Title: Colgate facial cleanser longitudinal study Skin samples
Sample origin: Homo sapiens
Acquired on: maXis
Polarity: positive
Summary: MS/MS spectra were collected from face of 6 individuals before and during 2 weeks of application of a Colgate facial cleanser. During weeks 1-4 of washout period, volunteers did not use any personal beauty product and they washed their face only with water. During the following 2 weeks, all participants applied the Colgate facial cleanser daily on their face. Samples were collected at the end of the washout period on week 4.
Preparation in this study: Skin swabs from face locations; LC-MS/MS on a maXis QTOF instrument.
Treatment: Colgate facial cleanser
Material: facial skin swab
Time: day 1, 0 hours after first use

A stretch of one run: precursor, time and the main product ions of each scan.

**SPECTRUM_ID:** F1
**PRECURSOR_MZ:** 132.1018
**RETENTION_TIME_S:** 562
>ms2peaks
[103.957,43]
[121.970,33]
[132.104,100]

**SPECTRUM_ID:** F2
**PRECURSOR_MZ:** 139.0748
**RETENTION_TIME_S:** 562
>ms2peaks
[95.052,100]

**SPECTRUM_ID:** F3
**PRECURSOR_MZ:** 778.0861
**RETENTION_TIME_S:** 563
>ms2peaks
[115.075,3]
[131.110,3]
[197.155,3]
[233.978,4]
[236.964,7]
[243.953,3]
[251.197,3]
[291.211,3]
[297.939,5]
[317.941,4]
[335.943,7]
[337.937,5]
[347.988,5]
[357.948,4]
[409.947,6]
[429.956,4]
[430.953,4]
[447.959,4]
[521.984,4]
[541.972,6]
[561.970,5]
[562.014,3]
[693.988,100]
[694.984,11]
[736.033,37]
[736.119,3]
[737.038,8]
[778.083,47]

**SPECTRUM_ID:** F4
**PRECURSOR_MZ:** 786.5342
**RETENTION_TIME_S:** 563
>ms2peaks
[117.093,14]
[123.090,15]
[124.086,100]
[125.082,19]
[165.064,7]
[191.122,9]
[215.148,6]
[233.171,8]
[244.165,7]
[260.227,8]
[319.215,11]
[327.067,16]
[328.070,6]
[383.134,16]
[439.203,6]
[489.363,6]
[495.258,27]
[496.285,10]
[551.321,21]
[552.328,20]
[607.382,18]
[608.413,7]
[609.383,6]
[663.453,83]
[664.450,23]
[665.462,15]
[713.445,8]
[786.541,10]

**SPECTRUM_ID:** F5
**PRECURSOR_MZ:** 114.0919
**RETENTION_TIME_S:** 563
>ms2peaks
[113.079,12]
[113.105,6]
[114.091,100]
[114.128,8]

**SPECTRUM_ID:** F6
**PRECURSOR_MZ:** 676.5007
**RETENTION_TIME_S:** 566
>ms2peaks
[101.095,10]
[115.075,11]
[115.112,68]
[116.115,4]
[117.091,90]
[118.094,7]
[157.121,6]
[159.136,3]
[173.115,3]
[173.154,100]
[174.158,9]
[175.133,69]
[176.134,8]
[231.195,14]
[232.191,3]
[233.174,39]
[234.177,7]
[289.239,4]
[291.217,17]
[349.258,13]
[407.302,5]
[408.304,4]
[465.353,4]
[466.338,4]
[523.383,3]

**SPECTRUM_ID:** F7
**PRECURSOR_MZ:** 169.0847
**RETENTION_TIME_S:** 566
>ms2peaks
[85.024,13]
[109.063,17]
[127.073,20]
[169.088,100]

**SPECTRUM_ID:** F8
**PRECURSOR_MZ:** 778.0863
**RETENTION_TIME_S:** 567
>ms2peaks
[157.121,6]
[175.980,4]
[201.109,5]
[225.945,5]
[227.200,6]
[240.972,4]
[243.948,4]
[245.934,4]
[255.954,4]
[267.995,4]
[283.261,6]
[297.925,6]
[307.979,4]
[315.937,5]
[409.952,6]
[427.961,3]
[429.953,5]
[442.262,3]
[445.301,4]
[469.977,4]
[470.982,4]
[541.969,5]
[561.984,5]
[693.990,100]
[694.997,17]
[736.037,31]
[737.043,7]
[778.076,36]

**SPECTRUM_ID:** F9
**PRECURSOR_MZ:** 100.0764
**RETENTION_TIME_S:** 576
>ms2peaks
[99.056,42]
[100.076,100]

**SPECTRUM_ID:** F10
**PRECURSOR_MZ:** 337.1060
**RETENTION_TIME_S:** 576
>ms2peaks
[111.125,30]
[163.152,7]
[167.143,14]
[236.253,28]
[279.090,16]
[317.124,19]
[322.310,12]
[335.202,28]
[337.109,100]

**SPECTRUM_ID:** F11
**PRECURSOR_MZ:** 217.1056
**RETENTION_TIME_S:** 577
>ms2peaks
[153.931,59]
[159.103,89]
[167.091,100]

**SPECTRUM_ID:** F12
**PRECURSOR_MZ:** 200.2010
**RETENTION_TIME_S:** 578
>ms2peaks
[164.156,12]
[200.199,100]

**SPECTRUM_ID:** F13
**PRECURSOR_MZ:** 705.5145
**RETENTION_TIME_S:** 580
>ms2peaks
[99.082,6]
[101.095,7]
[115.078,10]
[115.114,56]
[116.120,4]
[117.093,62]
[118.095,4]
[159.140,4]
[173.155,100]
[174.161,12]
[175.135,56]
[176.142,6]
[231.200,13]
[232.199,4]
[233.178,33]
[234.180,7]
[289.231,4]
[291.215,15]
[292.214,3]
[349.260,10]
[407.303,6]
[465.341,4]

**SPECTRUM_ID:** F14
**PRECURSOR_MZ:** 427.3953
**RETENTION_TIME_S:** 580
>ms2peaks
[95.086,88]
[136.082,37]
[148.875,51]
[162.140,58]
[169.147,63]
[175.140,52]
[177.154,49]
[179.102,36]
[191.183,86]
[205.198,37]
[212.140,37]
[217.204,52]
[219.209,44]
[229.193,100]
[232.220,43]
[237.158,38]
[239.235,50]
[273.252,43]
[282.156,56]
[313.283,41]
[327.328,43]
[395.367,37]
[409.380,79]
[409.412,48]
[410.390,77]
[425.186,55]
[425.240,37]
[425.310,45]

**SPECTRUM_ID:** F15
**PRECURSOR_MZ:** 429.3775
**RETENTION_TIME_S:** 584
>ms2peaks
[110.108,7]
[124.086,11]
[127.072,6]
[163.111,6]
[164.082,9]
[164.118,8]
[165.091,100]
[175.064,6]
[177.088,10]
[187.121,5]
[205.124,14]
[207.137,6]
[215.141,8]
[229.155,6]
[231.141,4]
[233.151,5]
[233.171,4]
[263.234,9]
[267.115,5]
[300.256,5]
[317.235,6]
[335.310,7]
[345.279,5]
[401.341,10]
[413.215,6]
[427.302,18]
[427.336,6]
[429.375,88]

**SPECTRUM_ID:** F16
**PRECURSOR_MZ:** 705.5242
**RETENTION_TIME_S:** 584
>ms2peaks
[99.081,5]
[101.096,7]
[115.075,13]
[115.112,58]
[116.116,5]
[117.090,81]
[118.094,4]
[159.134,6]
[173.118,4]
[173.152,100]
[174.154,9]
[175.132,57]
[176.137,10]
[189.145,4]
[231.195,20]
[233.174,48]
[234.178,9]
[235.192,3]
[251.182,4]
[291.217,26]
[292.227,4]
[349.262,7]
[350.260,5]
[407.293,7]
[425.317,5]
[465.350,4]
[523.387,4]
[581.426,4]

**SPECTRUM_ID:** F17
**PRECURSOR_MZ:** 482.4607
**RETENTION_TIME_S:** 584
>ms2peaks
[87.044,13]
[99.041,9]
[113.053,10]
[115.068,9]
[156.094,6]
[157.120,12]
[161.142,7]
[183.169,6]
[226.218,100]
[227.220,13]
[244.232,79]
[247.208,6]
[252.902,7]
[254.245,25]
[255.229,9]
[257.240,7]
[272.253,14]
[273.271,7]
[282.259,6]
[300.290,7]
[301.307,7]
[328.302,6]
[353.225,9]
[405.306,6]
[431.393,6]
[479.503,6]
[479.533,6]
[480.344,9]

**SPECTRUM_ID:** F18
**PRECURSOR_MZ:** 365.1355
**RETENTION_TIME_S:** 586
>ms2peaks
[87.045,15]
[95.045,17]
[99.044,15]
[115.075,14]
[124.085,15]
[127.075,14]
[133.091,18]
[151.143,18]
[159.115,14]
[306.191,18]
[347.187,15]
[363.164,12]
[363.222,34]
[365.141,100]

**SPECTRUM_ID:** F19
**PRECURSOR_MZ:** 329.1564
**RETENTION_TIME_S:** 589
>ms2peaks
[124.092,25]
[140.077,19]
[160.090,19]
[169.080,24]
[207.210,24]
[210.120,16]
[224.094,18]
[241.157,19]
[245.874,11]
[253.105,25]
[270.286,17]
[284.151,7]
[327.173,17]
[327.248,16]
[327.333,15]
[329.158,100]

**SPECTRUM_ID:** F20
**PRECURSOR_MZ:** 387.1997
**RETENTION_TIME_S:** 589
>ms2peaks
[97.064,23]
[100.076,21]
[107.090,17]
[111.081,16]
[153.048,21]
[169.085,12]
[183.103,13]
[187.008,18]
[197.114,11]
[198.082,16]
[207.163,11]
[211.136,9]
[235.050,20]
[238.182,16]
[239.092,12]
[255.087,12]
[281.103,11]
[301.024,11]
[322.166,10]
[327.186,18]
[329.007,19]
[341.199,14]
[359.082,12]
[385.134,11]
[385.186,17]
[385.257,26]
[385.284,18]
[387.199,100]

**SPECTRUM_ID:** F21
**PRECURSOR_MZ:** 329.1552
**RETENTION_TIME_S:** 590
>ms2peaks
[111.090,17]
[137.059,7]
[161.134,13]
[172.083,17]
[184.061,15]
[185.125,6]
[187.111,9]
[202.186,25]
[209.086,12]
[255.115,10]
[267.234,18]
[270.274,14]
[283.169,15]
[284.159,17]
[286.150,14]
[289.108,7]
[294.177,10]
[311.106,19]
[311.236,5]
[312.282,17]
[327.278,10]
[329.158,100]

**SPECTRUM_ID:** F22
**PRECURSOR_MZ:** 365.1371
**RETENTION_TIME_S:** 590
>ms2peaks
[97.070,10]
[151.093,10]
[183.100,15]
[195.131,14]
[203.131,11]
[210.875,17]
[225.111,6]
[237.109,5]
[239.123,10]
[259.132,9]
[260.088,8]
[304.151,9]
[363.172,11]
[363.220,7]
[363.269,7]
[365.133,100]

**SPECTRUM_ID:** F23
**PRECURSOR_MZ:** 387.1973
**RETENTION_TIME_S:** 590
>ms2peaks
[99.043,9]
[99.080,21]
[167.105,12]
[183.048,13]
[197.073,12]
[269.159,5]
[312.147,6]
[327.218,7]
[339.339,10]
[341.198,12]
[350.199,5]
[385.149,19]
[385.189,12]
[385.252,15]
[385.315,13]
[385.363,4]
[387.198,100]

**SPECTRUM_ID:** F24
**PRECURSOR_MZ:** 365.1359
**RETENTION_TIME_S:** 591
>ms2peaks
[145.096,69]
[173.137,46]
[181.084,51]
[193.125,56]
[207.069,68]
[231.094,100]
[235.128,42]
[251.130,59]
[253.081,63]
[275.114,25]
[277.137,53]
[298.090,81]
[309.216,66]
[319.155,69]
[347.244,58]
[363.208,49]
[363.325,86]

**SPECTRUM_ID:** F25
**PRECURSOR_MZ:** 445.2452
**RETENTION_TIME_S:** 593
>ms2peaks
[105.067,14]
[177.030,20]
[177.119,12]
[220.033,14]
[243.121,22]
[253.102,12]
[253.148,14]
[256.119,9]
[271.110,11]
[298.064,6]
[317.056,9]
[342.023,8]
[400.241,9]
[427.165,9]
[429.082,8]
[443.231,17]
[443.290,9]
[443.363,16]
[445.239,100]

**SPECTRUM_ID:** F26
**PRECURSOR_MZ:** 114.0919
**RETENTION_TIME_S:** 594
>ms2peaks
[114.053,26]
[114.068,19]
[114.089,100]
[114.173,4]

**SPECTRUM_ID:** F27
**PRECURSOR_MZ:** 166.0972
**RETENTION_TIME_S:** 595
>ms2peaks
[107.044,18]
[107.069,29]
[107.082,37]
[124.089,100]
[125.080,57]

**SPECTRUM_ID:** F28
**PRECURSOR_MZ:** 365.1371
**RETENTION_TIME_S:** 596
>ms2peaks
[90.976,14]
[138.998,14]
[158.964,47]
[161.105,15]
[195.095,11]
[197.096,13]
[226.954,100]
[227.952,8]
[230.027,12]
[242.030,16]
[244.107,16]
[248.969,10]
[268.064,63]
[269.066,9]
[270.917,5]
[290.932,6]
[297.171,7]
[299.197,13]
[309.088,46]
[363.181,23]
[363.223,9]
[365.135,64]

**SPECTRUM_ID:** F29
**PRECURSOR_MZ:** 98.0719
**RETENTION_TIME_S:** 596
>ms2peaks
[97.077,100]
[98.072,39]

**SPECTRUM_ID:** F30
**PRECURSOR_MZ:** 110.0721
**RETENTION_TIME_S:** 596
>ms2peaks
[100.951,6]
[110.070,100]

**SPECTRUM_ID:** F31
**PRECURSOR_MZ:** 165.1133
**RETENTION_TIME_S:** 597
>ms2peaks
[102.972,29]
[115.964,27]
[118.974,21]
[119.046,21]
[119.978,27]
[120.986,25]
[133.929,21]
[142.993,17]
[143.996,17]
[144.957,7]
[148.090,32]
[152.974,26]
[155.968,25]
[159.965,18]
[162.011,21]
[165.111,100]

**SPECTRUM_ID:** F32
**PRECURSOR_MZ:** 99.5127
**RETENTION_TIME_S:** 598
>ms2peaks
[88.004,61]
[90.948,77]
[98.010,100]

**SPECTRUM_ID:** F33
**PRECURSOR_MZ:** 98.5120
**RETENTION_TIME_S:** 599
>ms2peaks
[87.005,100]
[88.024,21]
[89.900,3]
[90.948,35]
[96.010,6]

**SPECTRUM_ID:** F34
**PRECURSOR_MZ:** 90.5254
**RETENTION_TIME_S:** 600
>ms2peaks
[78.506,29]
[87.004,100]
